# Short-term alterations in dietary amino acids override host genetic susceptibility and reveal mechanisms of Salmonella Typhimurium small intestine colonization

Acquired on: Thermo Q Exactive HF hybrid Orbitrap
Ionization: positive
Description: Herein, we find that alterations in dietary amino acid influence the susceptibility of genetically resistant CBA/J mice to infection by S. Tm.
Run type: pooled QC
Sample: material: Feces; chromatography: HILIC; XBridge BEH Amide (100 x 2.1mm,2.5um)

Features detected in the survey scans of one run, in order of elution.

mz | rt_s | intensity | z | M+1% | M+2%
346.197 | 397 | 6.3e5 | - | - | -
258.134 | 397 | 5.8e5 | - | - | -
321.115 | 397 | 4.8e5 | - | - | -
244.079 | 397 | 4.3e5 | - | - | -
310.176 | 397 | 3.0e6 | - | - | -
366.166 | 397 | 6.1e5 | - | - | -
73.537 | 397 | 4.8e5 | - | - | -
463.218 | 397 | 3.9e5 | - | - | -
373.281 | 398 | 1.4e6 | 1 | 20 | -
173.092 | 398 | 2.0e6 | 1 | 10 | -
118.086 | 398 | 1.3e6 | - | - | -
344.182 | 398 | 1.1e6 | - | - | -
257.150 | 398 | 5.9e5 | - | - | -
229.062 | 398 | 3.8e5 | - | - | -
207.080 | 399 | 1.1e6 | - | - | -
328.187 | 399 | 9.0e5 | 1 | 15 | -
498.340 | 399 | 5.4e5 | 1 | 23 | -
724.351 | 399 | 6.0e5 | 1 | 36 | -
637.317 | 399 | 5.8e5 | 1 | 36 | -
343.197 | 399 | 5.7e5 | 1 | 16 | -
387.224 | 399 | 4.5e5 | - | - | -
616.366 | 399 | 1.2e6 | 1 | 31 | 7
615.335 | 399 | 6.4e5 | 1 | 37 | -
349.151 | 399 | 4.3e5 | - | - | -
353.179 | 400 | 2.3e6 | 1 | 18 | -
331.197 | 400 | 1.5e6 | 1 | 16 | -
333.156 | 400 | 1.1e6 | 1 | 18 | -
409.206 | 400 | 4.2e5 | - | - | -
175.108 | 400 | 3.0e6 | 1 | 8 | -
184.072 | 400 | 2.2e6 | 1 | 10 | -
197.090 | 400 | 1.3e6 | 1 | 8 | -
260.161 | 400 | 8.1e5 | 1 | 12 | -
638.347 | 400 | 5.6e5 | - | - | -
211.071 | 400 | 5.1e5 | - | - | -
482.258 | 400 | 3.9e5 | 1 | 23 | -
334.140 | 400 | 1.5e6 | 1 | 19 | -
130.050 | 400 | 1.1e6 | 1 | 7 | -
477.212 | 400 | 4.8e5 | - | - | -
282.142 | 401 | 5.9e5 | - | - | -
369.174 | 401 | 4.3e5 | - | - | -
141.066 | 401 | 7.8e5 | - | - | -
211.105 | 401 | 5.9e5 | - | - | -
277.089 | 402 | 1.1e6 | 1 | 12 | -
875.497 | 402 | 4.6e5 | 1 | 47 | 16
551.282 | 402 | 2.1e6 | 1 | 30 | 6
188.103 | 402 | 5.5e5 | - | - | -
258.156 | 402 | 5.1e5 | 1 | 13 | -
230.096 | 403 | 2.0e6 | - | - | -
478.264 | 403 | 9.4e5 | - | - | -
732.357 | 403 | 7.5e5 | - | - | -
368.073 | 403 | 4.8e5 | 1 | 15 | -
143.082 | 404 | 1.3e6 | 1 | 8 | -
127.050 | 404 | 5.2e5 | - | - | -
154.098 | 404 | 4.8e5 | - | - | -
262.148 | 404 | 7.2e5 | - | - | -
456.282 | 404 | 5.9e5 | - | - | -
731.354 | 404 | 1.7e6 | - | - | -
362.192 | 404 | 7.0e5 | - | - | -
347.095 | 405 | 8.9e5 | 1 | 16 | -
290.171 | 405 | 1.6e6 | 1 | 12 | -
292.202 | 405 | 7.4e5 | 1 | 20 | -
136.062 | 405 | 4.8e5 | - | - | -
284.160 | 406 | 1.7e6 | 1 | 16 | -
215.150 | 406 | 1.2e6 | 1 | 9 | -
92.037 | 406 | 4.8e5 | - | - | -
283.128 | 406 | 4.6e5 | - | - | -
338.087 | 406 | 4.4e5 | - | - | -
148.043 | 406 | 1.5e6 | 1 | 7 | 5
495.329 | 406 | 4.0e5 | 1 | 38 | -
294.147 | 407 | 1.3e6 | - | - | -
134.081 | 407 | 1.0e6 | 1 | 6 | -
120.011 | 407 | 6.6e5 | - | - | -
489.267 | 407 | 6.0e5 | - | - | -
559.309 | 407 | 5.7e5 | - | - | -
266.160 | 408 | 1.3e6 | 1 | 13 | -
258.145 | 408 | 6.4e5 | 1 | 13 | -
332.181 | 409 | 6.4e5 | 1 | 15 | -
219.010 | 409 | 1.6e6 | - | - | -
118.086 | 409 | 1.1e6 | - | - | -
120.011 | 409 | 9.1e5 | - | - | -
323.003 | 409 | 6.3e5 | - | - | -
430.266 | 409 | 4.0e5 | - | - | -
620.963 | 409 | 5.0e5 | 1 | 19 | 32
320.124 | 409 | 5.1e5 | 1 | 22 | -
315.166 | 410 | 5.6e5 | 1 | 14 | 11
305.134 | 410 | 1.1e6 | - | - | -
319.140 | 410 | 4.7e5 | 1 | 18 | -
122.027 | 410 | 4.3e5 | - | - | -
212.103 | 410 | 2.4e6 | 1 | 10 | -
616.819 | 410 | 1.7e6 | 2 | 74 | -
294.101 | 410 | 1.0e6 | - | - | -
247.140 | 411 | 1.3e6 | 1 | 12 | -
313.115 | 411 | 7.8e5 | - | - | -
530.282 | 411 | 6.3e5 | 1 | 29 | -
259.104 | 412 | 4.6e5 | - | - | -
277.118 | 412 | 7.2e5 | 1 | 20 | -
260.161 | 412 | 2.2e6 | 1 | 12 | -
190.098 | 412 | 1.8e6 | - | - | -
318.166 | 412 | 9.3e5 | - | - | -
449.206 | 412 | 5.6e5 | - | - | -
